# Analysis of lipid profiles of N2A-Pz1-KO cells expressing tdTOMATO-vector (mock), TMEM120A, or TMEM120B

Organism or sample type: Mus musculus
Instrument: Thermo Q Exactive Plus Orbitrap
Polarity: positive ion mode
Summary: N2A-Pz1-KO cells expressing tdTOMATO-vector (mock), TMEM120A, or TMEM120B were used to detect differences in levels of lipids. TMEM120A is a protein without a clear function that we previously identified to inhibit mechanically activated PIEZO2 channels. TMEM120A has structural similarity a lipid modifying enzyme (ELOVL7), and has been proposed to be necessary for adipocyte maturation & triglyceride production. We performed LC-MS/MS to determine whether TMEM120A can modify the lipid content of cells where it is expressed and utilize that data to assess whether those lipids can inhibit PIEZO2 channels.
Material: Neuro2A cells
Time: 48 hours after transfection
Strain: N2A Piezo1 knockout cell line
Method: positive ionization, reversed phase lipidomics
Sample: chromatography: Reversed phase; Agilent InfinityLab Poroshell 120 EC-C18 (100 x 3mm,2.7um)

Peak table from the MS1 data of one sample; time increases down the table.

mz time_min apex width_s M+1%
416.3729 11.84 2.7e6 13 26
325.3096 11.86 3.3e6 12 21
298.3100 11.87 1.1e7 11 21
393.2967 11.87 3.6e6 12 25
678.9028 11.91 8.2e6 10 77
341.3522 11.93 2.3e6 12 22
762.5269 11.97 5.2e6 13 44
577.3634 12.00 2.6e6 11 70
1153.7195 12.01 2.2e6 12 68
345.3358 12.02 2.3e7 11 23
360.2893 12.02 3.5e6 10 28
606.4486 12.02 2.2e6 14 35
711.6464 12.02 1.9e6 8 47
367.3177 12.04 2.5e7 11 23
362.3623 12.04 2.1e7 11 23
336.2893 12.11 5.5e6 10 26
312.2892 12.18 2.0e6 12 22
540.4253 12.19 9.0e6 12 35
383.3989 12.19 7.5e6 13 27
774.2799 12.19 3.3e6 34 31
312.3255 12.19 3.0e6 31 22
338.3412 12.20 8.6e7 13 25
360.3231 12.22 2.7e7 10 24
675.6752 12.22 5.2e6 9 48
722.5320 12.22 3.9e6 12 40
465.3181 12.26 4.1e6 9 27
488.3940 12.27 1.9e6 12 28
460.3627 12.29 1.4e7 11 27
362.3047 12.30 3.5e6 10 27
852.5584 12.41 3.1e6 15 46
876.5585 12.41 2.9e6 12 52
350.3023 12.43 3.0e6 9 22
441.2969 12.43 2.9e6 22 28
692.9183 12.43 2.3e6 8 83
328.3204 12.44 2.6e7 12 22
506.4199 12.47 9.3e6 19 -
764.5424 12.47 7.4e6 15 43
419.3149 12.51 2.1e7 22 29
902.5740 12.51 1.3e7 13 53
520.4355 12.51 5.5e6 20 -
625.5182 12.51 3.6e6 13 45
907.5292 12.51 3.2e6 13 56
507.4233 12.51 3.2e6 19 17
464.3729 12.53 3.0e6 23 30
675.5426 12.54 9.0e6 13 45
882.5689 12.54 3.2e6 26 54
570.5466 12.55 3.0e6 11 43
759.5864 12.57 5.0e6 12 43
594.4721 12.57 2.3e6 11 38
678.5058 12.58 5.7e7 13 39
780.5372 12.58 8.5e6 28 45
700.4877 12.58 4.3e6 10 39
339.2888 12.58 4.2e6 15 23
353.3408 12.58 2.1e6 12 23
608.4642 12.62 8.5e6 14 35
797.5290 12.62 2.9e6 13 46
792.5738 12.64 7.6e6 16 49
775.5473 12.64 4.8e6 15 51
522.5966 12.64 2.2e6 13 42
757.5367 12.65 2.4e6 13 41
878.5742 12.68 2.5e6 20 55
701.5581 12.69 2.1e7 15 -
854.5740 12.71 6.0e6 12 53
342.3360 12.71 4.7e6 12 22
703.5645 12.71 2.1e6 14 -
702.5615 12.75 8.9e6 15 -
806.5529 12.76 4.2e6 23 44
340.3568 12.76 3.7e6 12 25
726.5031 12.76 3.1e6 11 40
750.5630 12.78 2.8e6 13 48
885.5451 12.79 5.1e6 14 53
704.5213 12.80 8.2e7 13 41
880.5897 12.80 2.8e7 15 51
762.5267 12.80 2.0e7 15 45
603.5338 12.80 1.5e7 17 43
766.5580 12.80 1.3e7 14 44
863.5631 12.80 1.0e7 15 52
577.5183 12.80 8.8e6 14 41
749.5316 12.80 2.7e6 12 47
689.5582 12.82 1.3e7 12 40
801.5966 12.82 3.0e6 12 47
904.5895 12.86 4.6e7 12 53
627.5338 12.86 1.5e7 12 44
429.3721 12.86 1.1e7 12 35
887.5632 12.87 1.3e7 12 53
692.5216 12.87 6.2e6 17 41
778.5368 12.87 2.4e6 12 47
909.5447 12.89 5.7e6 12 56
706.9336 12.89 2.5e6 12 83
754.5370 12.92 6.5e6 12 49
240.2681 12.93 1.1e7 9 19
568.4565 12.93 5.1e6 10 38
554.4409 12.93 2.7e6 12 35
730.5369 12.94 4.8e7 13 44
836.5422 12.94 1.6e7 14 56
788.5423 12.94 1.3e7 15 43
813.5457 12.94 2.7e6 13 -
664.5267 12.96 4.6e6 10 43
930.6054 12.96 3.3e6 13 53
569.5608 12.97 1.1e7 12 37
808.5684 12.98 3.2e7 18 47
812.5424 12.98 5.6e6 13 -
804.5525 13.01 2.6e6 12 48
748.5472 13.01 2.5e6 14 44
838.5580 13.03 1.2e7 15 59
266.2837 13.03 4.7e6 12 19
534.4511 13.03 2.4e6 9 41
718.5366 13.04 8.6e6 16 41
447.3462 13.04 6.5e6 12 30
550.6278 13.05 3.3e6 13 49
703.5740 13.07 2.4e8 11 44
725.5551 13.07 7.7e6 9 44
690.5426 13.08 3.8e6 15 41
873.5837 13.08 2.5e6 10 54
911.5607 13.08 2.3e6 16 61
906.6050 13.11 1.9e7 16 52
629.5495 13.12 8.4e6 14 52
889.5790 13.12 6.6e6 12 51
706.5369 13.13 2.8e8 11 42
882.6052 13.13 1.5e7 12 53
605.5495 13.13 1.3e7 14 -
728.5186 13.13 8.9e6 10 41
1412.0670 13.13 8.5e6 7 88
814.5582 13.13 5.1e6 15 53
1409.1037 13.13 3.4e6 7 91
865.5785 13.15 8.0e6 13 52
766.5941 13.16 2.0e7 11 51
756.5525 13.16 1.2e7 18 50
834.5840 13.16 8.6e6 17 51
744.5523 13.16 4.8e6 15 48
738.6451 13.18 2.5e7 11 44
742.5364 13.18 2.0e6 16 -
606.5528 13.19 5.0e6 14 -
700.5715 13.20 4.0e6 11 44
636.4951 13.22 2.4e6 12 49
732.5852 13.22 2.1e6 4 44
790.5577 13.23 5.1e7 15 47
1438.0826 13.23 1.1e7 8 87
729.5897 13.23 7.1e6 12 51
794.5889 13.24 1.1e7 21 -
738.5051 13.26 2.0e6 16 -
840.5739 13.27 4.9e6 15 55
720.9498 13.27 2.6e6 9 103
743.5425 13.27 2.3e6 12 -
716.5578 13.29 2.5e6 19 45
732.5527 13.30 5.2e8 14 45
1464.0980 13.30 2.0e7 11 92
631.5651 13.30 7.4e6 13 47
891.5944 13.30 5.1e6 12 60
749.2957 13.31 2.3e7 15 32
754.5342 13.31 1.5e7 15 42
792.6096 13.31 1.2e7 14 53
908.6209 13.31 1.2e7 12 58
705.5906 13.31 3.5e6 11 66
717.5898 13.31 3.2e6 12 45
744.0448 13.31 1.9e6 11 17
733.2726 13.33 1.4e7 15 -
754.2510 13.33 6.7e6 15 32
795.5923 13.34 5.5e6 22 -
536.5032 13.34 3.3e6 13 40
806.5678 13.35 1.4e7 15 49
792.3265 13.35 2.6e6 15 33
1490.1137 13.37 1.2e7 11 94
816.5736 13.37 6.8e6 14 48
733.9568 13.37 2.6e6 11 83
1514.1136 13.38 2.3e6 9 92
758.5680 13.40 2.8e8 14 48
782.5680 13.40 4.5e7 12 49
780.5503 13.40 1.0e7 15 46
690.5060 13.40 8.6e6 12 34
734.2759 13.40 2.4e6 15 -
732.2698 13.41 5.2e7 15 -
1516.1291 13.41 5.8e6 11 95
720.5533 13.42 1.1e7 14 49
714.5401 13.42 2.3e6 10 36
1424.1036 13.42 2.1e6 8 83
764.5208 13.43 7.2e6 12 46
1485.1580 13.43 2.7e6 7 85
842.6252 13.43 2.0e6 10 37
818.6256 13.45 4.8e6 14 50
775.5937 13.45 3.1e6 13 46
1540.1283 13.45 2.2e6 11 117
1511.1733 13.46 3.4e6 9 86
766.5729 13.46 3.2e6 15 51
820.6048 13.46 3.0e6 15 44
752.6061 13.47 6.5e6 11 -
776.5787 13.47 3.2e6 13 51
753.6121 13.49 9.9e7 10 45
692.5579 13.49 6.9e7 12 43
240.2681 13.49 3.6e7 10 16
832.5837 13.49 1.1e7 11 55
283.2990 13.49 3.8e6 8 18
1542.1427 13.49 2.2e6 18 -
808.5838 13.50 5.0e7 11 52
746.5683 13.50 4.3e7 11 46
740.5214 13.50 1.6e7 10 43
716.5218 13.50 1.5e7 13 46
241.2521 13.50 9.6e6 10 16
369.3510 13.50 4.9e6 13 -
742.5738 13.50 3.1e6 10 45
